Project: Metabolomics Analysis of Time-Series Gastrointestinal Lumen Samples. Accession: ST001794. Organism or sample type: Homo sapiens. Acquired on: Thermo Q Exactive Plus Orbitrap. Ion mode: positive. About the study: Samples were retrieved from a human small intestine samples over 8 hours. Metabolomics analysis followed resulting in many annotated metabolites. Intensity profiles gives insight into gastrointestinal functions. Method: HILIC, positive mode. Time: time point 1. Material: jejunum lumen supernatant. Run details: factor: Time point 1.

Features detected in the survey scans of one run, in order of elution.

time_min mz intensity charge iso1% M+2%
8.59 458.309 1.6e5 - - -
8.59 72.081 1.5e6 - - -
8.60 359.266 4.2e5 1 18 -
8.60 355.160 2.6e5 - - -
8.60 333.178 2.0e5 - - -
8.60 432.210 1.6e5 - - -
8.61 433.094 2.5e5 - - -
8.61 375.188 1.6e5 - - -
8.61 317.108 1.6e5 - - -
8.61 80.050 1.5e5 - - -
8.62 72.081 1.5e6 - - -
8.62 214.030 5.1e5 - - -
8.62 385.257 4.8e5 - - -
8.62 510.153 4.6e5 - - -
8.62 287.245 3.5e5 - - -
8.62 105.045 2.0e5 - - -
8.62 373.714 1.4e5 - - -
8.63 193.132 1.8e5 - - -
8.63 135.102 4.5e5 - - -
8.63 241.228 1.4e5 - - -
8.64 90.977 1.5e5 - - -
8.64 846.485 1.5e5 1 29 -
8.64 476.236 1.3e5 - - -
8.65 214.068 1.7e5 - - -
8.65 504.194 1.6e5 - - -
8.66 90.092 4.4e5 - - -
8.66 348.177 2.4e5 - - -
8.66 102.128 1.3e6 - - -
8.66 140.127 2.3e5 - - -
8.66 390.187 2.2e5 - - -
8.67 367.122 1.0e6 - - -
8.68 337.696 7.4e5 2 33 -
8.68 674.384 2.2e5 1 37 -
8.68 174.104 2.2e5 - - -
8.69 72.081 1.5e6 - - -
8.69 115.123 9.6e5 - - -
8.69 114.092 7.6e5 - - -
8.69 622.210 2.4e5 - - -
8.70 198.124 3.1e5 - - -
8.70 214.113 1.5e5 - - -
8.71 280.093 1.6e6 1 10 -
8.71 147.077 1.2e6 1 4 -
8.71 214.149 6.1e5 1 7 -
8.71 419.241 6.1e5 1 31 -
8.71 130.050 5.3e5 - - -
8.71 169.059 4.3e5 - - -
8.71 84.045 1.6e5 - - -
8.72 151.102 1.8e6 - - -
8.72 134.075 1.4e6 - - -
8.72 89.076 1.0e6 - - -
8.72 88.070 9.4e5 - - -
8.72 196.072 8.8e5 1 5 -
8.72 173.084 8.0e5 - - -
8.72 325.191 7.5e5 1 13 -
8.72 95.049 5.8e5 - - -
8.72 156.080 5.7e5 - - -
8.72 157.064 4.6e5 - - -
8.72 190.064 4.5e5 - - -
8.72 407.128 4.2e5 - - -
8.72 347.173 3.8e5 - - -
8.72 87.063 2.9e5 - - -
8.72 106.103 2.8e5 - - -
8.72 501.341 2.6e5 - - -
8.72 369.155 2.2e5 - - -
8.73 457.246 3.0e5 1 17 -
8.73 516.207 2.7e5 - - -
8.73 538.189 2.0e5 - - -
8.73 78.042 1.5e5 - - -
8.73 492.286 1.4e5 - - -
8.73 340.199 2.5e5 - - -
8.76 504.194 2.1e5 - - -
8.76 389.204 1.5e5 - - -
8.77 497.234 5.3e5 1 26 -
8.77 475.252 2.6e5 - - -
8.77 529.347 2.2e5 - - -
8.77 337.112 2.1e5 - - -
8.78 75.100 1.2e6 - - -
8.78 153.033 1.0e6 - - -
8.78 528.792 3.5e5 2 68 -
8.78 142.004 2.0e5 - - -
8.78 106.050 1.9e5 - - -
8.79 63.064 6.9e5 - - -
8.79 451.186 4.2e5 - - -
8.79 91.058 3.5e5 - - -
8.79 335.096 2.7e5 - - -
8.79 283.077 2.4e5 - - -
8.79 637.196 1.5e5 1 19 -
8.80 439.143 1.6e6 1 15 -
8.80 115.123 9.0e5 - - -
8.80 645.325 5.6e5 2 97 -
8.80 359.241 2.8e5 - - -
8.80 656.315 2.2e5 - - -
8.80 162.077 1.9e5 - - -
8.80 453.202 1.8e5 - - -
8.80 596.303 1.7e5 - - -
8.80 108.063 1.6e5 - - -
8.81 122.097 8.2e5 - - -
8.81 383.096 2.2e5 - - -
8.81 574.321 1.9e5 - - -
8.81 214.067 1.6e5 - - -
